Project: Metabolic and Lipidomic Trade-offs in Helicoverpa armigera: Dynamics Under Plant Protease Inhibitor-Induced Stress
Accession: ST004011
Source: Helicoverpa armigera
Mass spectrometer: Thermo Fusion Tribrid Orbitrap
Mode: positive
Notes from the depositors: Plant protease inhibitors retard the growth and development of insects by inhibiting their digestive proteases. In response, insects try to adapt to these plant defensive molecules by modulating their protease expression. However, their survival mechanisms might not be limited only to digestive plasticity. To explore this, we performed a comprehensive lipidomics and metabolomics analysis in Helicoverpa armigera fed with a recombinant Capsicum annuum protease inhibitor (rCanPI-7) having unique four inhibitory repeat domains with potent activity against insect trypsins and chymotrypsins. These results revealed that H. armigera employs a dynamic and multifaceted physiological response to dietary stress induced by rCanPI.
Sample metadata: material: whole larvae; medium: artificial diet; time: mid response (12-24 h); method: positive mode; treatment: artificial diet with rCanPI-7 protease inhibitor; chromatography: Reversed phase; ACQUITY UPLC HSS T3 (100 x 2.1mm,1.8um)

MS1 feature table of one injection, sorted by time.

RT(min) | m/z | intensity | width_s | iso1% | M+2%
13.00 | 954.751 | 9.3e4 | 13 | - | -
13.03 | 784.621 | 1.1e6 | 11 | 49 | -
13.03 | 784.682 | 6.4e5 | 9 | 52 | 15
13.03 | 832.702 | 5.5e5 | 13 | 52 | -
13.03 | 877.728 | 5.0e5 | 11 | - | -
13.03 | 755.502 | 2.7e5 | 24 | - | -
13.03 | 668.583 | 2.4e5 | 13 | 51 | -
13.03 | 892.760 | 2.3e5 | 33 | 67 | -
13.03 | 957.788 | 2.1e5 | 41 | - | -
13.03 | 782.602 | 2.0e5 | 15 | 46 | -
13.03 | 706.598 | 1.6e5 | 17 | - | -
13.03 | 870.718 | 1.5e5 | 17 | 73 | -
13.03 | 689.521 | 1.3e5 | 17 | - | -
13.03 | 622.577 | 1.3e5 | 31 | - | -
13.03 | 699.255 | 1.1e5 | 7 | - | -
13.03 | 1007.787 | 8.8e4 | 7 | - | -
13.03 | 956.791 | 7.4e4 | 17 | - | -
13.06 | 671.558 | 7.8e5 | 15 | 59 | 11
13.06 | 726.639 | 6.0e5 | 11 | 48 | -
13.06 | 692.619 | 5.0e5 | 15 | 40 | -
13.06 | 596.561 | 3.6e5 | 27 | 44 | -
13.06 | 744.650 | 2.1e5 | 15 | 51 | -
13.06 | 997.794 | 2.1e5 | 11 | 53 | -
13.06 | 904.601 | 1.9e5 | 28 | - | -
13.06 | 1023.810 | 1.6e5 | 19 | 89 | -
13.06 | 692.655 | 1.2e5 | 9 | - | -
13.06 | 631.566 | 1.2e5 | 11 | - | -
13.06 | 553.519 | 1.1e5 | 9 | - | -
13.10 | 610.613 | 5.5e5 | 15 | 46 | -
13.10 | 552.571 | 1.4e5 | 15 | - | -
13.10 | 1030.657 | 1.4e5 | 13 | - | -
13.10 | 632.596 | 1.1e5 | 21 | - | -
13.10 | 917.763 | 9.6e4 | 9 | - | -
13.10 | 899.731 | 8.0e4 | 7 | - | -
13.10 | 837.658 | 7.9e4 | 7 | - | -
13.10 | 895.779 | 7.3e4 | 11 | - | -
13.10 | 858.669 | 7.2e4 | 9 | - | -
13.13 | 661.537 | 6.0e5 | 17 | 45 | -
13.13 | 859.722 | 5.6e5 | 27 | - | -
13.13 | 628.374 | 3.6e5 | 19 | - | -
13.13 | 1056.672 | 2.0e5 | 13 | - | -
13.13 | 662.606 | 1.9e5 | 17 | - | -
13.13 | 684.650 | 1.7e5 | 11 | 46 | -
13.13 | 925.747 | 1.2e5 | 30 | - | -
13.16 | 406.329 | 1.5e5 | 34 | - | -
13.19 | 604.603 | 2.7e5 | 15 | - | -
13.19 | 918.776 | 2.4e5 | 31 | 49 | -
13.19 | 883.700 | 2.3e5 | 32 | 79 | -
13.19 | 806.671 | 1.2e5 | 9 | - | -
13.22 | 858.719 | 9.1e5 | 27 | - | -
13.22 | 878.746 | 6.4e5 | 17 | - | -
13.22 | 959.804 | 4.7e5 | 29 | 48 | -
13.22 | 783.636 | 4.3e5 | 17 | 35 | -
13.22 | 744.592 | 4.0e5 | 15 | 58 | -
13.22 | 789.644 | 3.9e5 | 19 | - | -
13.22 | 824.614 | 3.3e5 | 17 | 55 | -
13.22 | 795.635 | 2.8e5 | 13 | - | -
13.22 | 863.673 | 2.5e5 | 17 | 85 | -
13.22 | 644.595 | 2.3e5 | 13 | 57 | -
13.22 | 931.679 | 2.0e5 | 10 | 58 | -
13.22 | 923.730 | 1.6e5 | 8 | - | -
13.22 | 599.379 | 1.5e5 | 11 | - | -
13.22 | 650.608 | 1.5e5 | 11 | - | -
13.22 | 487.378 | 1.4e5 | 40 | - | -
13.22 | 284.331 | 1.3e5 | 101 | - | -
13.22 | 794.687 | 1.3e5 | 17 | - | -
13.22 | 696.650 | 1.3e5 | 13 | - | -
13.22 | 820.619 | 1.1e5 | 11 | - | -
13.22 | 705.500 | 1.0e5 | 13 | - | -
13.22 | 963.763 | 8.6e4 | 19 | - | -
13.25 | 828.649 | 1.2e6 | 30 | 43 | -
13.25 | 647.492 | 1.0e6 | 11 | - | -
13.25 | 776.617 | 9.2e5 | 17 | 53 | 12
13.25 | 338.342 | 8.1e5 | 112 | - | -
13.25 | 672.593 | 8.0e5 | 11 | 49 | -
13.25 | 889.689 | 5.5e5 | 15 | 63 | -
13.25 | 786.637 | 4.7e5 | 21 | 52 | -
13.25 | 654.603 | 4.4e5 | 11 | 51 | -
13.25 | 647.501 | 3.9e5 | 12 | - | -
13.25 | 738.661 | 3.9e5 | 10 | 59 | -
13.25 | 825.645 | 3.8e5 | 17 | - | -
13.25 | 703.563 | 2.7e5 | 10 | - | -
13.25 | 788.660 | 2.6e5 | 17 | - | -
13.25 | 958.810 | 2.5e5 | 25 | - | -
13.25 | 659.558 | 2.3e5 | 10 | - | -
13.25 | 333.300 | 2.2e5 | 83 | - | -
13.25 | 953.720 | 2.1e5 | 24 | 70 | -
13.25 | 293.211 | 1.8e5 | 87 | - | -
13.25 | 577.367 | 1.7e5 | 36 | - | -
13.25 | 894.776 | 1.7e5 | 27 | - | -
13.25 | 533.340 | 1.4e5 | 47 | - | -
13.25 | 429.373 | 1.1e5 | 51 | - | -
13.25 | 362.926 | 1.0e5 | 16 | - | -
13.25 | 353.232 | 9.5e4 | 80 | - | -
13.25 | 805.555 | 8.7e4 | 21 | - | -
13.29 | 885.715 | 6.5e5 | 11 | 41 | -
13.29 | 648.430 | 6.1e5 | 9 | - | -
13.29 | 789.649 | 4.0e5 | 15 | - | -
13.29 | 887.730 | 4.0e5 | 8 | - | -
13.29 | 464.143 | 3.8e5 | 112 | - | -
13.29 | 846.719 | 3.5e5 | 15 | 57 | -
13.29 | 648.420 | 2.3e5 | 8 | - | -
13.29 | 680.619 | 2.3e5 | 13 | - | -
13.29 | 646.614 | 2.0e5 | 10 | - | -
13.29 | 921.795 | 1.9e5 | 29 | - | -
13.29 | 927.706 | 1.9e5 | 15 | 56 | -
13.29 | 955.737 | 1.7e5 | 13 | - | -
13.29 | 724.625 | 1.7e5 | 10 | - | -
13.29 | 687.553 | 1.7e5 | 17 | - | -
13.29 | 707.491 | 1.6e5 | 13 | - | -
13.29 | 526.431 | 1.3e5 | 74 | - | -
13.29 | 866.664 | 1.3e5 | 17 | - | -
13.29 | 820.703 | 1.3e5 | 15 | - | -
13.29 | 706.672 | 1.2e5 | 8 | - | -
13.29 | 936.713 | 1.2e5 | 9 | - | -
13.29 | 951.705 | 1.1e5 | 19 | - | -
13.29 | 929.722 | 1.0e5 | 19 | - | -
13.29 | 311.258 | 9.8e4 | 15 | - | -
13.29 | 685.436 | 9.3e4 | 10 | - | -
13.29 | 496.421 | 7.7e4 | 31 | - | -
13.32 | 879.746 | 8.5e5 | 16 | - | -
13.32 | 819.627 | 6.0e5 | 8 | 59 | -
13.32 | 853.729 | 5.8e5 | 14 | 61 | -
13.32 | 708.615 | 4.9e5 | 16 | 46 | -
13.32 | 835.601 | 3.2e5 | 6 | - | -
13.32 | 877.691 | 3.0e5 | 17 | 50 | -
13.32 | 666.639 | 3.0e5 | 23 | 46 | -
13.32 | 1008.800 | 2.7e5 | 12 | - | -
13.32 | 982.784 | 2.3e5 | 14 | - | -
13.32 | 796.639 | 2.1e5 | 15 | - | -
13.32 | 668.655 | 2.0e5 | 8 | - | -
13.32 | 942.796 | 1.7e5 | 11 | - | -
13.32 | 965.779 | 1.4e5 | 36 | - | -
13.32 | 857.742 | 8.2e4 | 15 | - | -
13.35 | 808.704 | 4.8e5 | 14 | 46 | -
13.35 | 839.675 | 2.6e5 | 17 | - | -
13.35 | 899.754 | 2.4e5 | 12 | - | -
13.35 | 494.530 | 1.5e5 | 8 | - | -
13.35 | 698.667 | 9.4e4 | 8 | - | -
13.35 | 447.347 | 6.5e4 | 21 | - | -
13.38 | 715.547 | 1.0e6 | 13 | 42 | 10
13.38 | 805.677 | 9.6e5 | 30 | 54 | 22
13.38 | 832.242 | 6.2e5 | 12 | 70 | 58
13.38 | 625.578 | 4.8e5 | 12 | - | -
13.38 | 960.825 | 3.9e5 | 36 | 89 | -
13.38 | 783.535 | 3.4e5 | 15 | 47 | -
13.38 | 670.599 | 3.0e5 | 13 | - | -
13.38 | 705.518 | 2.1e5 | 13 | - | -
13.38 | 339.345 | 1.8e5 | 71 | - | -
13.38 | 772.275 | 1.7e5 | 10 | - | -
13.38 | 1026.831 | 1.4e5 | 13 | - | -
13.38 | 830.657 | 1.4e5 | 30 | - | -
13.38 | 919.509 | 1.1e5 | 17 | - | -
13.38 | 269.211 | 8.4e4 | 63 | - | -
13.41 | 768.651 | 3.8e5 | 10 | 57 | -
13.41 | 920.792 | 2.5e5 | 30 | - | -
13.41 | 696.615 | 1.7e5 | 12 | - | -
13.41 | 922.805 | 1.4e5 | 30 | - | -
13.41 | 881.665 | 1.3e5 | 17 | - | -
13.41 | 705.580 | 1.2e5 | 15 | - | -
13.41 | 843.708 | 1.2e5 | 21 | - | -
13.41 | 297.242 | 1.1e5 | 101 | - | -
13.41 | 315.253 | 9.3e4 | 21 | - | -
13.41 | 722.630 | 8.4e4 | 12 | - | -
13.41 | 622.577 | 6.5e4 | 10 | - | -
13.45 | 869.724 | 8.9e5 | 17 | 69 | -
13.45 | 728.656 | 3.7e5 | 12 | 49 | -
13.45 | 673.575 | 2.7e5 | 13 | 50 | -
13.45 | 1058.689 | 1.2e5 | 19 | - | -
13.45 | 856.704 | 1.1e5 | 21 | - | -
13.45 | 895.780 | 9.6e4 | 15 | - | -
13.48 | 912.819 | 4.8e5 | 8 | - | -
13.48 | 802.670 | 3.5e5 | 10 | - | -
13.48 | 912.836 | 2.4e5 | 11 | - | -
13.48 | 954.790 | 1.7e5 | 13 | 55 | -
13.48 | 570.458 | 1.5e5 | 87 | - | -
13.48 | 953.794 | 1.3e5 | 13 | - | -
13.48 | 944.791 | 1.1e5 | 11 | - | -
13.48 | 485.290 | 7.5e4 | 13 | - | -
13.48 | 599.504 | 7.0e4 | 20 | - | -
13.51 | 775.670 | 8.6e5 | 17 | 58 | 14
13.51 | 940.800 | 6.7e5 | 13 | - | -
13.51 | 882.720 | 3.9e5 | 11 | - | -
13.51 | 926.781 | 3.7e5 | 13 | 69 | -
13.51 | 772.682 | 2.6e5 | 11 | - | -
13.51 | 911.808 | 2.4e5 | 28 | - | -
13.51 | 228.190 | 2.4e5 | 11 | - | -
13.51 | 1050.847 | 2.3e5 | 11 | 97 | -
13.51 | 985.710 | 2.1e5 | 11 | 75 | -
13.51 | 228.441 | 1.4e5 | 11 | - | -
13.51 | 228.194 | 1.3e5 | 11 | - | -
13.51 | 773.506 | 9.2e4 | 12 | - | -
13.51 | 712.682 | 8.4e4 | 9 | - | -
13.51 | 228.444 | 7.6e4 | 9 | - | -
13.51 | 680.656 | 6.3e4 | 13 | - | -
13.51 | 882.668 | 6.0e4 | 10 | - | -
13.54 | 764.656 | 9.8e5 | 11 | 53 | 18
13.54 | 848.735 | 6.3e5 | 21 | - | -
13.54 | 689.570 | 3.9e5 | 13 | 38 | -
13.54 | 822.719 | 2.4e5 | 13 | 45 | -
13.54 | 858.755 | 2.0e5 | 19 | 43 | -
13.54 | 907.681 | 1.8e5 | 15 | 73 | -
13.54 | 740.678 | 1.4e5 | 11 | 46 | -
13.54 | 853.690 | 1.2e5 | 21 | 85 | -
13.54 | 615.499 | 1.2e5 | 9 | - | -
13.54 | 832.739 | 9.7e4 | 19 | 64 | -
13.54 | 813.682 | 9.1e4 | 13 | - | -
13.54 | 312.165 | 8.9e4 | 25 | - | -
13.54 | 658.511 | 7.8e4 | 23 | - | -
13.57 | 918.801 | 1.1e6 | 22 | - | -
13.57 | 610.577 | 3.0e5 | 11 | 40 | -
13.57 | 721.579 | 2.6e5 | 9 | 41 | -
13.57 | 650.646 | 2.4e5 | 13 | 39 | -
13.57 | 652.625 | 1.3e5 | 18 | - | -
13.57 | 895.682 | 1.0e5 | 7 | - | -
13.57 | 769.612 | 1.0e5 | 7 | - | -
13.60 | 879.706 | 9.6e5 | 13 | 63 | -
13.60 | 736.646 | 5.0e5 | 13 | 46 | -
13.60 | 937.827 | 3.5e5 | 22 | - | -
13.60 | 855.745 | 2.9e5 | 22 | 80 | -
13.60 | 636.593 | 2.6e5 | 11 | 36 | -
13.60 | 810.719 | 1.9e5 | 20 | 58 | -
13.60 | 893.790 | 1.8e5 | 9 | - | -
13.60 | 829.680 | 1.6e5 | 19 | - | -
13.60 | 277.216 | 9.3e4 | 54 | - | -
13.60 | 498.901 | 7.0e4 | 34 | - | -
13.60 | 401.262 | 5.2e4 | 17 | - | -
13.63 | 774.638 | 6.6e5 | 22 | 54 | 11
13.63 | 849.738 | 3.4e5 | 24 | - | -
13.63 | 905.723 | 3.0e5 | 13 | 62 | -
13.63 | 882.762 | 2.0e5 | 9 | - | -
13.63 | 430.914 | 1.3e5 | 54 | - | -
13.63 | 784.683 | 1.3e5 | 9 | 62 | -
13.63 | 295.227 | 1.0e5 | 52 | - | -
13.63 | 566.889 | 8.7e4 | 19 | - | -
13.63 | 872.771 | 8.6e4 | 13 | - | -
13.63 | 420.885 | 7.8e4 | 11 | - | -
13.63 | 653.567 | 7.7e4 | 9 | - | -
13.67 | 710.630 | 6.6e5 | 15 | 51 | -
13.67 | 914.833 | 2.4e5 | 7 | - | -
13.67 | 809.652 | 1.5e5 | 20 | - | -
13.67 | 1028.848 | 1.5e5 | 15 | - | -
13.67 | 1010.816 | 1.4e5 | 13 | - | -
13.67 | 715.586 | 9.5e4 | 9 | - | -
13.67 | 748.623 | 9.2e4 | 18 | - | -
13.67 | 720.651 | 5.9e4 | 7 | - | -
13.67 | 1054.904 | 5.1e4 | 11 | - | -
13.70 | 841.690 | 4.9e5 | 9 | 53 | -
13.70 | 906.261 | 4.0e5 | 9 | 76 | 71
13.70 | 652.661 | 3.6e5 | 15 | 46 | -
13.70 | 810.698 | 2.3e5 | 9 | 62 | -
13.70 | 700.625 | 2.1e5 | 11 | - | -
13.70 | 962.840 | 2.1e5 | 42 | - | -
13.70 | 938.830 | 1.8e5 | 15 | - | -
13.70 | 708.651 | 1.6e5 | 11 | - | -
13.70 | 883.681 | 1.6e5 | 16 | - | -
13.70 | 698.630 | 1.3e5 | 24 | - | -
13.70 | 846.293 | 1.3e5 | 9 | - | -
13.70 | 967.793 | 1.2e5 | 11 | 92 | -
13.70 | 465.143 | 8.9e4 | 42 | - | -
13.70 | 320.288 | 5.8e4 | 22 | - | -
13.73 | 791.637 | 7.8e5 | 24 | 30 | -
13.73 | 845.724 | 3.2e5 | 13 | - | -
13.73 | 724.646 | 1.7e5 | 11 | - | -
13.73 | 884.684 | 1.5e5 | 15 | - | -
13.76 | 914.835 | 9.1e5 | 11 | - | -
13.76 | 814.693 | 6.6e5 | 18 | 50 | -
13.76 | 838.631 | 6.3e5 | 18 | 38 | -
13.76 | 888.818 | 5.9e5 | 15 | - | -
13.76 | 961.709 | 4.3e5 | 11 | 46 | -
13.76 | 929.798 | 4.2e5 | 24 | - | -
13.76 | 914.851 | 3.9e5 | 15 | - | -
13.76 | 202.078 | 3.0e5 | 7 | - | -
13.76 | 963.842 | 2.5e5 | 11 | - | -
13.76 | 615.499 | 2.4e5 | 5 | - | -
13.76 | 955.811 | 2.4e5 | 15 | 87 | 43
13.76 | 482.406 | 2.3e5 | 11 | - | -
13.76 | 511.328 | 2.3e5 | 26 | - | -
13.76 | 770.666 | 2.1e5 | 9 | - | -
13.76 | 1026.846 | 1.9e5 | 13 | 95 | -
13.76 | 222.441 | 1.8e5 | 11 | - | -
13.76 | 438.379 | 1.8e5 | 54 | - | -
13.76 | 228.948 | 1.7e5 | 11 | - | -
13.76 | 910.258 | 1.5e5 | 9 | - | -
13.76 | 907.621 | 1.4e5 | 16 | - | -
13.76 | 824.735 | 1.3e5 | 16 | - | -
13.76 | 575.504 | 1.3e5 | 9 | - | -
13.76 | 365.106 | 1.3e5 | 55 | - | -
13.76 | 898.785 | 1.2e5 | 22 | - | -
13.76 | 738.698 | 1.1e5 | 11 | - | -
13.79 | 909.696 | 8.0e5 | 16 | 72 | -
13.79 | 858.719 | 3.8e5 | 16 | - | -
13.79 | 1052.862 | 3.6e5 | 15 | 64 | -
13.79 | 987.726 | 3.5e5 | 15 | 65 | -
13.79 | 228.694 | 3.2e5 | 15 | - | -
13.79 | 750.661 | 3.2e5 | 15 | 51 | -
13.79 | 670.635 | 2.4e5 | 13 | - | -
13.79 | 222.190 | 2.1e5 | 13 | - | -
13.79 | 228.697 | 2.1e5 | 13 | - | -
13.79 | 228.944 | 2.0e5 | 15 | - | -
13.79 | 977.696 | 1.8e5 | 11 | 77 | -
13.79 | 222.193 | 1.8e5 | 13 | - | -
13.79 | 889.699 | 1.5e5 | 11 | - | -
13.79 | 555.354 | 1.3e5 | 63 | - | -
13.79 | 1123.701 | 1.2e5 | 13 | - | -
13.79 | 945.755 | 8.8e4 | 24 | - | -
13.79 | 699.634 | 6.5e4 | 11 | - | -
13.82 | 914.739 | 6.6e5 | 11 | - | -
13.82 | 888.726 | 4.5e5 | 15 | - | -
13.82 | 638.609 | 4.3e5 | 13 | 52 | -
13.82 | 914.866 | 1.8e5 | 9 | - | -
13.82 | 621.394 | 1.2e5 | 24 | - | -
13.82 | 533.843 | 1.2e5 | 22 | - | -
13.82 | 833.706 | 9.7e4 | 29 | - | -
13.82 | 334.303 | 5.8e4 | 18 | - | -
13.85 | 840.708 | 7.7e5 | 18 | 60 | 17
13.85 | 802.693 | 6.7e5 | 18 | 53 | -
13.85 | 920.818 | 5.6e5 | 13 | - | -
13.85 | 696.651 | 4.8e5 | 9 | 56 | -
13.85 | 868.681 | 3.7e5 | 20 | 65 | -
13.85 | 766.671 | 2.8e5 | 9 | - | -
13.85 | 840.688 | 2.7e5 | 9 | - | -
13.85 | 897.696 | 1.9e5 | 16 | - | -
13.85 | 740.656 | 1.4e5 | 7 | - | -
13.85 | 540.448 | 8.6e4 | 45 | - | -
13.85 | 970.811 | 7.6e4 | 20 | - | -
13.88 | 839.667 | 9.5e5 | 13 | 61 | 16
13.88 | 850.751 | 9.3e5 | 13 | 54 | -
13.88 | 866.724 | 5.9e5 | 15 | 55 | -
13.88 | 467.302 | 1.8e5 | 33 | - | -
13.88 | 871.682 | 8.7e4 | 7 | - | -
13.91 | 883.739 | 7.2e5 | 13 | - | -
13.91 | 722.667 | 7.2e5 | 11 | 41 | 10
13.91 | 881.722 | 7.0e5 | 13 | - | -
13.91 | 777.680 | 1.9e5 | 15 | - | -
13.91 | 833.586 | 1.6e5 | 7 | 71 | -
13.94 | 738.662 | 1.1e6 | 13 | 52 | -
13.94 | 907.738 | 4.7e5 | 11 | 84 | -
13.94 | 834.720 | 3.1e5 | 13 | - | -
13.94 | 769.633 | 2.4e5 | 9 | 42 | -
13.94 | 920.311 | 1.2e5 | 11 | - | -
13.94 | 743.617 | 1.2e5 | 7 | - | -
13.94 | 831.696 | 1.2e5 | 15 | 84 | -
13.94 | 822.635 | 9.8e4 | 25 | - | -
13.94 | 718.605 | 9.0e4 | 11 | - | -
13.94 | 381.170 | 6.9e4 | 11 | - | -
13.97 | 828.709 | 6.8e5 | 13 | 60 | -
13.97 | 928.797 | 4.3e5 | 27 | - | -
13.97 | 812.620 | 1.9e5 | 13 | - | -
13.97 | 864.646 | 1.6e5 | 20 | 77 | -
13.97 | 634.541 | 1.2e5 | 25 | - | -
13.97 | 537.536 | 8.5e4 | 25 | - | -
13.97 | 556.442 | 8.4e4 | 36 | - | -
13.97 | 423.275 | 5.7e4 | 11 | - | -
13.97 | 281.248 | 4.6e4 | 24 | - | -
14.00 | 821.664 | 1.1e6 | 11 | 53 | -
14.00 | 789.683 | 8.4e5 | 38 | - | -
14.00 | 937.728 | 6.4e5 | 18 | 64 | -
14.00 | 880.739 | 2.5e5 | 14 | - | -
14.00 | 916.867 | 2.3e5 | 22 | - | -
14.00 | 980.279 | 2.3e5 | 11 | 87 | 65
14.00 | 795.648 | 2.0e5 | 14 | 43 | -
14.00 | 777.605 | 1.8e5 | 7 | 70 | -
14.00 | 812.714 | 1.7e5 | 11 | 58 | -
14.00 | 953.697 | 1.1e5 | 13 | - | -
14.00 | 964.852 | 1.0e5 | 34 | - | -
14.00 | 429.089 | 7.1e4 | 44 | - | -
14.00 | 591.499 | 6.5e4 | 20 | - | -
14.03 | 860.736 | 1.2e6 | 13 | 57 | -
14.03 | 916.742 | 5.7e5 | 16 | - | -
14.03 | 890.833 | 5.5e5 | 9 | - | -
14.03 | 916.841 | 4.7e5 | 13 | - | -
14.03 | 899.770 | 4.5e5 | 16 | - | -
14.03 | 890.849 | 2.9e5 | 9 | - | -
14.03 | 989.740 | 2.9e5 | 11 | 68 | -
14.03 | 1028.862 | 2.3e5 | 16 | - | -
14.03 | 617.515 | 2.0e5 | 14 | 36 | -
14.03 | 918.754 | 1.9e5 | 14 | - | -
14.03 | 917.729 | 1.8e5 | 13 | - | -
14.03 | 958.822 | 1.8e5 | 18 | 33 | -
14.03 | 885.696 | 1.4e5 | 16 | 76 | -
14.03 | 881.762 | 1.3e5 | 9 | - | -
14.03 | 716.523 | 1.1e5 | 24 | - | -
14.03 | 222.948 | 1.0e5 | 14 | - | -
14.03 | 979.711 | 1.0e5 | 16 | - | -
14.03 | 512.416 | 9.7e4 | 47 | - | -
14.06 | 854.725 | 1.1e6 | 14 | 56 | -
14.06 | 911.712 | 6.5e5 | 18 | 68 | -
14.06 | 852.768 | 5.2e5 | 13 | - | -
14.06 | 874.758 | 2.7e5 | 9 | - | -
14.06 | 963.723 | 2.7e5 | 18 | 73 | -
14.06 | 229.198 | 2.6e5 | 14 | - | -
14.06 | 726.661 | 2.5e5 | 14 | 55 | -
14.06 | 222.694 | 2.3e5 | 14 | - | -
14.06 | 1054.878 | 1.9e5 | 18 | 77 | -
14.06 | 411.362 | 1.9e5 | 11 | - | -
14.06 | 957.825 | 1.8e5 | 22 | - | -
14.06 | 229.201 | 1.6e5 | 14 | - | -
14.06 | 222.945 | 1.6e5 | 13 | - | -
14.06 | 229.448 | 1.5e5 | 16 | - | -
